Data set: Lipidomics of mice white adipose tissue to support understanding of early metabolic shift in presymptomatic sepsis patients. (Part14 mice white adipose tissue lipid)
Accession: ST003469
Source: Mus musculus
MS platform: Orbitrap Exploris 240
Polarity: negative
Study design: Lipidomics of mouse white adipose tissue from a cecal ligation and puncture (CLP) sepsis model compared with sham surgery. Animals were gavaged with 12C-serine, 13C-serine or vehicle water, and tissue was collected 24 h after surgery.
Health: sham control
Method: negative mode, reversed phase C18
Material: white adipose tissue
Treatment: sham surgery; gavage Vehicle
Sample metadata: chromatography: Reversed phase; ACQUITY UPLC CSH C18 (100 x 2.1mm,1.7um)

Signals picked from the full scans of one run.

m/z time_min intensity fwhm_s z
1104.142 12.48 1.6e5 12 1
963.268 12.48 1.6e5 10 -
856.662 12.49 4.3e5 12 1
901.597 12.50 4.4e5 12 1
962.564 12.50 4.3e5 14 1
822.578 12.50 2.6e5 14 -
1030.551 12.50 2.5e5 14 1
1106.138 12.50 1.9e5 10 1
1038.230 12.51 7.2e5 11 1
968.580 12.51 2.5e5 13 1
1064.185 12.53 7.8e5 9 1
1036.095 12.53 4.5e5 14 1
859.659 12.53 1.7e5 11 -
1025.161 12.54 8.2e5 12 1
1035.100 12.54 2.6e5 12 -
1070.207 12.54 2.0e5 10 -
1030.156 12.54 1.6e5 9 1
900.594 12.55 8.0e5 13 -
299.002 12.57 2.8e5 153 -
1034.097 12.58 3.1e5 12 -
858.622 12.65 2.5e5 18 1
1030.190 12.72 6.0e5 11 1
1029.193 12.72 5.6e5 10 -
1001.171 12.73 7.1e5 12 1
1093.058 12.73 1.6e5 12 1
1079.187 12.74 1.1e6 12 1
1003.170 12.74 9.2e5 11 1
794.570 12.75 1.1e6 12 1
893.155 12.75 5.3e5 14 1
1104.083 12.75 2.2e5 14 -
628.552 12.75 2.0e5 10 1
688.309 12.75 2.0e5 11 1
1090.059 12.75 1.7e5 12 -
684.314 12.76 5.6e5 10 1
752.341 12.79 2.2e5 12 -
754.338 12.79 2.0e5 12 -
372.901 12.79 1.9e5 175 -
263.889 12.81 2.2e5 153 -
714.544 12.82 2.3e5 20 -
694.343 12.83 1.7e5 12 -
231.918 12.84 2.6e5 150 -
352.853 12.84 2.0e5 3 -
313.968 12.84 1.7e5 18 -
207.837 12.93 5.9e5 34 -
209.834 12.93 2.1e5 30 -
341.049 12.94 2.0e5 64 -
1100.088 12.99 6.7e5 7 1
1110.117 12.99 4.8e5 8 1
1090.059 12.99 2.1e5 6 1
1092.058 13.01 2.9e5 7 1
1083.178 13.02 4.8e5 9 1
1028.193 13.03 1.1e6 5 1
365.884 13.03 1.6e5 158 -
261.892 13.04 3.2e5 151 -
1160.052 13.04 1.7e5 5 1
1003.170 13.05 8.5e5 7 1
1001.171 13.05 6.6e5 8 1
1140.155 13.05 6.2e5 6 -
1063.137 13.05 3.6e5 7 1
1061.138 13.05 3.1e5 5 1
1089.159 13.05 2.4e5 5 1
803.105 13.06 4.3e5 7 1
746.329 13.06 2.4e5 6 1
760.344 13.06 2.2e5 7 1
937.110 13.06 2.0e5 7 -
1016.197 13.06 1.7e5 8 1
682.598 13.06 1.6e5 7 1
1077.163 13.07 1.9e5 8 1
640.552 13.08 1.6e5 7 1
681.512 13.09 5.6e5 5 1
492.109 13.09 3.1e5 7 1
749.499 13.09 2.3e5 5 1
756.335 13.10 5.4e5 5 1
1119.205 13.10 4.2e5 7 1
753.473 13.10 3.4e5 4 1
762.373 13.11 4.9e5 6 1
493.242 13.11 3.2e5 152 1
775.347 13.11 1.7e5 5 1
741.599 13.11 1.6e5 5 -
724.609 13.13 6.1e5 5 1
1178.184 13.13 4.2e5 3 -
714.580 13.13 3.2e5 6 1
1235.143 13.13 2.9e5 12 -
1229.205 13.13 2.5e5 6 1
491.359 13.13 2.4e5 7 1
1087.217 13.13 2.3e5 5 -
1221.187 13.13 1.7e5 5 -
325.184 13.14 5.5e5 36 -
339.199 13.14 3.6e5 27 1
310.931 13.14 2.4e5 37 -
800.624 13.15 3.3e5 3 -
683.172 13.15 2.0e5 5 1
1238.143 13.16 5.6e5 8 1
1216.103 13.17 8.0e5 6 1
1139.154 13.17 6.6e5 6 -
1237.143 13.17 4.0e5 10 -
858.623 13.17 3.1e5 6 -
1211.260 13.17 2.9e5 3 -
1125.269 13.18 1.1e6 4 1
884.638 13.18 6.4e5 5 -
